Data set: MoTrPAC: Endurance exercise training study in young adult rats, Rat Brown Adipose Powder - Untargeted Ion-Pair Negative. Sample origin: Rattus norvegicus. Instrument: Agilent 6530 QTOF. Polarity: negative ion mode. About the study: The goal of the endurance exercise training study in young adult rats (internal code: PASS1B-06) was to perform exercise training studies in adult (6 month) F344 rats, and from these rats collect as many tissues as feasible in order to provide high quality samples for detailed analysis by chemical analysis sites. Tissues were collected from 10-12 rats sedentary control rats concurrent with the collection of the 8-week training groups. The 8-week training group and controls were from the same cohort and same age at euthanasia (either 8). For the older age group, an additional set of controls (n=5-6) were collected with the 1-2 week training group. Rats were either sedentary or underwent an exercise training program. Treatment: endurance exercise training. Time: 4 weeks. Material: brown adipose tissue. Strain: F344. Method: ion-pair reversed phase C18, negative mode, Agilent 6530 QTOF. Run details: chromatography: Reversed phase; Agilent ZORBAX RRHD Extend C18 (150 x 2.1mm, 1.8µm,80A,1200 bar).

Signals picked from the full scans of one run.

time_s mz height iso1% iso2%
123 510.937 4.3e3 - -
123 430.974 4.1e3 - -
123 146.966 3.9e3 - -
123 566.989 3.8e3 - -
123 590.951 3.0e3 - -
123 527.047 2.6e3 - -
123 588.963 2.6e3 - -
123 410.987 2.6e3 - -
123 239.016 2.4e3 - -
123 670.963 2.4e3 - -
123 738.961 2.3e3 - -
124 408.989 5.7e3 - -
124 533.037 5.4e3 - -
124 473.017 4.2e3 - -
124 654.973 3.7e3 - -
124 432.962 3.6e3 - -
124 592.939 3.2e3 - -
125 608.939 2.5e3 - -
126 309.046 9.3e3 - -
126 413.002 3.1e3 - -
128 338.085 5.9e3 - -
128 328.985 2.5e3 - -
129 338.056 8.9e3 22 -
129 420.057 5.0e3 - -
129 448.047 2.9e3 - -
129 512.068 2.3e3 - -
129 438.028 2.3e3 - -
130 383.124 9.6e3 27 -
130 262.070 5.0e3 - -
130 356.029 3.2e3 - -
130 573.126 2.4e3 - -
130 284.051 2.3e3 - -
131 409.129 7.2e3 26 -
131 189.097 5.2e3 - -
131 491.133 5.1e3 29 -
131 415.148 5.0e3 - -
131 598.135 2.2e3 - -
132 486.222 5.9e3 - -
132 507.160 4.6e3 - -
132 339.163 4.1e3 - -
